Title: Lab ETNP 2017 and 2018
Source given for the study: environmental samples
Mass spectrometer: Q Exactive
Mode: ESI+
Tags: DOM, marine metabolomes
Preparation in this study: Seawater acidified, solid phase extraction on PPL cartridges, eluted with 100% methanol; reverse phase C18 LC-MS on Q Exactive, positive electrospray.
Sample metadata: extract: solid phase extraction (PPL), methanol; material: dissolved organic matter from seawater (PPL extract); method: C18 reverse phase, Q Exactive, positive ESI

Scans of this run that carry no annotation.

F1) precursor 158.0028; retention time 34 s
strong (>30%): 97.008 106.992 125.002
medium (5-30%): 78.997

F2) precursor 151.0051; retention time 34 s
strong (>30%): 100.024 128.019
medium (5-30%): 82.014 86.993 105.003 110.009 118.035 146.030
weak (<5%): 123.014

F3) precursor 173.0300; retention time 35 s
strong (>30%): 122.019 150.014
medium (5-30%): 99.003 132.004

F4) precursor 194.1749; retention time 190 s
strong (>30%): 135.044
medium (5-30%): 107.049 111.968 129.979 130.017 142.978 170.973 176.070 176.107
weak (<5%): 84.110 102.948 141.970 148.075

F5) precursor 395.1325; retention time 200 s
strong (>30%): 377.129 395.135
medium (5-30%): 173.096 201.092 215.107 227.107 229.085 239.108 241.122 243.102 255.102 269.117 271.097 285.113 287.128 289.108 303.123 313.109 317.107 331.120 333.132 335.123 349.093 349.134 359.112 377.084 377.158 377.173

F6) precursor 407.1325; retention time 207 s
strong (>30%): 407.134
medium (5-30%): 315.125 343.120 345.135 361.132 371.114 389.127 389.175
weak (<5%): 124.076 149.060 197.096 211.075 211.111 227.107 229.087 239.106 241.085 243.100 269.119 283.097 297.112 299.130 325.143 343.081 344.115 366.161 375.116 389.083

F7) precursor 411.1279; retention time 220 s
strong (>30%): 109.065 175.075 189.091 213.091 215.107 217.085 227.107 239.106 241.085 243.102 245.080 255.102 257.117 259.096 269.117 283.098 283.133 285.112 287.127 319.117 329.139 347.113 347.153 365.127 375.103 375.148 393.121 393.160

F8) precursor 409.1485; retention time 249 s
strong (>30%): 391.140 409.153
medium (5-30%): 185.096 197.097 199.112 201.091 211.112 227.106 239.106 241.122 243.102 253.123 257.117 271.131 281.117 283.133 285.113 299.127 303.123 313.108 317.139 327.123 327.159 331.119 345.134 355.116 363.145 373.127

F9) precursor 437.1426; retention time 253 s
strong (>30%): 437.140
medium (5-30%): 153.056 159.081 173.096 211.112 225.128 229.122 239.108 267.103 269.117 281.117 295.132 311.130 313.108 327.122 331.118 345.134 355.117 355.156 359.114 373.129 375.142 383.151 391.140 401.125 405.127 419.128 419.178

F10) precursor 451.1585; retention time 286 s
strong (>30%): 451.157
medium (5-30%): 187.112 225.091 229.084 253.123 255.102 271.132 285.113 295.131 299.127 313.144 325.142 327.122 341.138 345.133 351.158 359.150 369.132 369.172 371.148 387.144 387.186 391.138 405.154 407.131 415.140 419.133 433.148

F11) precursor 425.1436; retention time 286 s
strong (>30%): 227.108 229.122 231.101 239.107 241.087 241.122 255.102 257.117 273.111 283.133 287.129 297.147 299.128 301.107 301.143 315.122 315.158 329.138 343.118 343.155 361.126 361.166 371.151 379.139 389.121 389.164 407.126 407.176

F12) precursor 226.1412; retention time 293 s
strong (>30%): 185.115 226.142
medium (5-30%): 84.960 143.997 162.007

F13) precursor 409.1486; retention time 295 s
strong (>30%): 409.146
medium (5-30%): 209.133 211.112 215.107 227.106 229.123 241.122 243.102 253.122 257.118 259.133 271.133 285.112 299.128 303.123 313.107 317.139 327.123 327.160 331.118 345.134 345.171 363.144 373.126 373.166 377.124 391.134 391.177

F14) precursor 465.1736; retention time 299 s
strong (>30%): 95.049 123.081 145.101 159.081 177.091 179.070 191.106 211.111 237.091 241.124 253.123 267.102 281.118 283.132 299.129 313.108 313.143 323.130 337.145 341.138 365.139 369.135 383.150 387.146 401.161 429.154 433.110 447.163

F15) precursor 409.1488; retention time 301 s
strong (>30%): 409.146
medium (5-30%): 157.101 171.116 195.117 199.112 213.128 215.107 227.107 241.123 253.123 257.118 271.133 285.112 285.149 289.144 299.127 299.165 303.124 313.107 317.139 327.123 327.159 345.133 363.144 373.129 373.165 391.134 391.177

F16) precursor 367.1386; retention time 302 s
strong (>30%): 215.107 229.123 257.118 275.128 303.123 303.159 321.133 331.154 349.128 349.166 367.133
medium (5-30%): 157.101 159.080 171.117 173.096 185.132 187.112 199.112 201.091 203.107 217.123 243.102 243.138 257.154 261.112 285.112 285.145 331.117

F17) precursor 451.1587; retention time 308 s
strong (>30%): 451.156
medium (5-30%): 137.060 163.076 187.076 197.097 201.090 213.128 239.107 241.122 271.133 285.115 295.134 309.149 327.123 327.158 341.139 345.170 359.149 369.130 369.173 373.129 387.143 405.150 415.134 415.183 419.133 433.139 433.194

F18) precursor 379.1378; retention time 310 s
strong (>30%): 379.136
medium (5-30%): 157.101 171.117 201.091 211.112 213.127 215.107 227.143 229.123 241.122 255.102 255.136 269.118 269.154 271.133 273.113 273.148 287.127 297.112 297.149 315.122 315.159 333.133 333.172 343.118 343.154 361.126 361.169

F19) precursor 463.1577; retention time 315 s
strong (>30%): 463.153
medium (5-30%): 279.136 311.128 353.138 381.171 399.141 401.158 427.178 445.146 445.194
weak (<5%): 97.065 109.065 123.927 149.097 157.102 173.096 193.086 199.112 251.143 257.119 269.154 279.102 293.116 307.132 341.139

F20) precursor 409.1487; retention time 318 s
strong (>30%): 409.144
medium (5-30%): 173.096 213.091 215.106 239.107 243.138 255.138 257.117 271.133 275.127 285.111 285.147 299.128 299.164 303.124 317.138 327.122 327.159 331.118 345.133 345.171 347.149 349.129 363.145 373.124 373.165 391.133 391.176

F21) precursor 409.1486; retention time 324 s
strong (>30%): 409.144
medium (5-30%): 157.101 171.117 229.123 241.122 253.123 257.118 271.133 285.113 285.148 289.143 299.128 299.164 301.144 303.123 303.158 317.137 327.122 327.160 331.117 331.155 345.133 345.170 363.144 373.128 373.164 391.138 391.183

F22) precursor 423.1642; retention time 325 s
strong (>30%): 423.168
medium (5-30%): 171.117 175.076 177.092 197.097 199.112 201.091 215.108 225.091 229.122 253.123 255.137 257.118 271.133 283.134 299.127 313.142 317.140 341.140 341.175 345.133 359.149 359.188 361.164 377.160 387.141 387.184 405.152

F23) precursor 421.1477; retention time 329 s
strong (>30%): 109.065 157.101 173.097 187.114 201.091 213.092 239.144 241.122 251.144 271.133 283.132 297.113 311.164 315.124 329.138 339.159 343.156 357.133 357.170 359.146 359.185 375.141 375.182 385.124 385.165 389.120 403.129 403.183

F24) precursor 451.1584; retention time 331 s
strong (>30%): 107.085 119.086 121.065 123.080 163.076 187.112 253.123 255.138 267.136 269.115 295.136 299.126 313.108 313.143 323.164 341.138 345.133 345.171 355.115 355.156 359.151 369.132 387.184 389.196 415.179 419.126 433.147 433.196

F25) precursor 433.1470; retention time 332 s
strong (>30%): 105.071 109.065 119.086 121.065 157.102 161.096 173.096 183.117 195.118 201.090 215.107 217.124 225.092 267.139 281.117 281.149 295.133 309.111 309.148 327.160 341.138 355.154 369.169 371.185 389.157 401.119 415.136 415.176

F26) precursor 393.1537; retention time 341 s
strong (>30%): 393.150
medium (5-30%): 107.085 149.023 150.026 157.101 173.096 177.091 227.105 241.122 255.137 259.131 269.116 269.151 283.132 287.126 301.142 311.126 315.121 329.136 329.174 333.132 339.159 347.150 357.133 357.169 361.125 375.139 375.180

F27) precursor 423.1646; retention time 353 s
strong (>30%): 359.147 423.161
medium (5-30%): 133.101 147.080 157.101 187.112 191.107 199.112 215.108 229.122 239.108 253.122 255.139 267.138 281.120 295.168 299.126 313.143 313.178 327.122 331.154 341.138 341.176 359.188 377.160 387.142 387.183 405.155

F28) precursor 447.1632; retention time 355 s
strong (>30%): 447.157
medium (5-30%): 313.146 369.171 401.200 411.180 429.145 429.195
weak (<5%): 81.070 111.080 119.085 123.080 169.100 187.111 193.086 197.098 215.107 223.188 249.163 271.132 295.133 309.184 337.145 351.161 366.163 383.145 384.176 412.176 415.182

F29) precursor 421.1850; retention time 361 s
strong (>30%): 121.101 151.075 157.101 173.096 209.133 213.092 225.128 227.108 241.124 251.144 253.123 269.117 269.154 283.132 297.149 311.165 315.157 329.141 329.174 339.158 341.174 343.155 357.169 361.165 375.184 385.166 403.134 403.175

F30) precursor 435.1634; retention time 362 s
strong (>30%): 435.160
medium (5-30%): 195.117 225.128 227.105 237.126 269.118 283.134 329.139 329.175 353.176 357.170 371.147 371.186 373.165 389.157 403.138 417.152 417.194
weak (<5%): 145.101 197.098 197.133 253.122 283.168 299.161 317.137 325.182 343.154 353.139

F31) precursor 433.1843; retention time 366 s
strong (>30%): 83.049 95.049 119.085 123.080 161.096 185.096 189.091 225.129 227.107 237.127 249.126 267.137 281.153 295.134 309.147 313.145 313.179 323.165 327.161 341.174 351.160 355.155 369.167 369.207 371.187 389.153 401.162 415.175

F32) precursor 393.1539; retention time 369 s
strong (>30%): 393.151
medium (5-30%): 135.080 149.024 171.117 187.111 201.127 213.128 217.123 223.112 227.142 241.123 255.138 273.113 283.134 287.128 297.148 301.145 311.164 315.124 315.160 329.140 329.175 347.149 357.130 357.168 361.128 375.141 375.182

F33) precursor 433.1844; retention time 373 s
strong (>30%): 83.049 95.049 105.070 107.085 119.086 145.101 163.112 171.117 172.112 189.090 203.108 209.134 211.112 223.112 223.150 227.107 237.129 255.139 267.138 309.149 323.164 341.175 355.153 369.170 373.164 397.166 415.176 415.222

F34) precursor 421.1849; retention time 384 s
strong (>30%): 107.085 145.101 187.112 225.128 227.142 237.128 243.138 253.123 269.153 283.134 297.148 301.143 315.160 325.145 329.175 339.158 343.154 357.169 361.163 375.183 385.165 403.133 403.176
medium (5-30%): 105.070 119.086 255.139 285.150 375.142

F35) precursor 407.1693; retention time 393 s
strong (>30%): 407.167
medium (5-30%): 135.080 159.080 171.117 181.101 197.095 209.132 215.106 225.127 227.143 255.138 269.154 283.132 283.168 297.148 301.143 315.159 325.144 325.180 339.120 343.154 343.192 361.165 371.148 371.189 375.142 389.157 389.200

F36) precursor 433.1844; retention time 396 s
strong (>30%): 83.049 95.049 119.085 121.101 133.101 147.080 159.080 159.118 177.091 187.110 219.139 225.127 231.246 232.929 235.150 267.140 271.132 281.151 299.168 299.202 327.158 369.167 369.207 371.183 373.165 387.179 397.164 415.172

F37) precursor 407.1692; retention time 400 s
strong (>30%): 407.167
medium (5-30%): 107.085 157.101 199.111 209.133 213.126 215.107 229.122 243.139 255.139 269.154 283.169 287.128 297.149 297.183 299.165 301.144 315.159 329.139 343.153 343.190 347.147 361.164 371.148 371.188 375.142 389.158 389.198

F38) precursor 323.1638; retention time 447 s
strong (>30%): 300.148 318.159
medium (5-30%): 282.138
weak (<5%): 121.101 217.123 305.138 305.174

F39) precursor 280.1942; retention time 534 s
strong (>30%): 105.000 123.011 220.060
medium (5-30%): 207.138 219.057 224.137
weak (<5%): 97.024 155.965

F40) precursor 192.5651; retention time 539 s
strong (>30%): 121.005 130.010
medium (5-30%): 111.999 128.019 139.015 144.025 149.024 153.026 158.041
weak (<5%): 107.007 135.021 142.020 151.028

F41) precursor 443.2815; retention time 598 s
strong (>30%): 443.283
medium (5-30%): 405.309 411.257
weak (<5%): 168.165 247.178 264.193 373.281 383.193 407.315

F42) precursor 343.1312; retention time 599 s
strong (>30%): 343.130
medium (5-30%): 80.948 81.070 95.016 95.086 109.101 302.076

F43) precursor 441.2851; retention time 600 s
strong (>30%): 369.152 381.188 441.285
medium (5-30%): 210.186 297.131 309.131 327.141 405.309 409.259
weak (<5%): 227.213 281.134 325.125 373.284

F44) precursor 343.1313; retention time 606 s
strong (>30%): 343.130
medium (5-30%): 80.948 81.070 95.016 95.086 107.895 109.101 133.102 158.106 209.133 279.179 280.199 282.279

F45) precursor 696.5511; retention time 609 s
strong (>30%): 210.185 227.212 453.367
medium (5-30%): 196.169 209.202 226.181 238.217 413.880 417.351 453.310
weak (<5%): 83.974

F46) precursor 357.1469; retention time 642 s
strong (>30%): 357.148
medium (5-30%): 95.086 101.071 102.055 109.101 241.122 258.273
weak (<5%): 206.247 293.960

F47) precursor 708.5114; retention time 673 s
strong (>30%): 439.204 495.266 551.329 607.391 663.453
medium (5-30%): 327.077 383.141 496.271 553.332
weak (<5%): 109.101 173.117 497.272 552.332 609.396 665.460

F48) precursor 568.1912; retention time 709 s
strong (>30%): 91.057 237.079 285.010 299.062 355.070
medium (5-30%): 129.902 146.911 157.072 167.055 223.064 225.042 239.097 268.978 281.050 303.020 328.224 344.976 359.029 371.101 373.082 415.036 535.559 545.002

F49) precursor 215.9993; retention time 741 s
strong (>30%): 87.977 173.989
medium (5-30%): 134.072 175.097

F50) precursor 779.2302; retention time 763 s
strong (>30%): 91.057 167.056 285.008 299.062 300.063 301.060 355.070 356.070 357.068 360.029
medium (5-30%): 92.056 93.054 149.045 223.064 224.065 225.043 286.010 287.008 302.060 303.021 358.068 359.029 361.027 362.026 371.102 372.102 375.080 430.085

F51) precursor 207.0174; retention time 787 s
strong (>30%): 115.964 133.975
medium (5-30%): 116.972 156.991 165.991 184.001

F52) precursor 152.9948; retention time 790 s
strong (>30%): 89.002 98.007 100.014 111.968 112.018 129.979
medium (5-30%): 79.997 88.004 88.952 97.010 98.017 101.011 106.963 109.019 111.020 115.964 117.959 118.967 135.970 140.975 152.995
weak (<5%): 88.023 127.990 130.016 133.975

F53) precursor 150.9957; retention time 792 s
strong (>30%): 87.004 113.964
medium (5-30%): 77.999 96.009 99.014 110.020 128.019 131.974
weak (<5%): 100.024
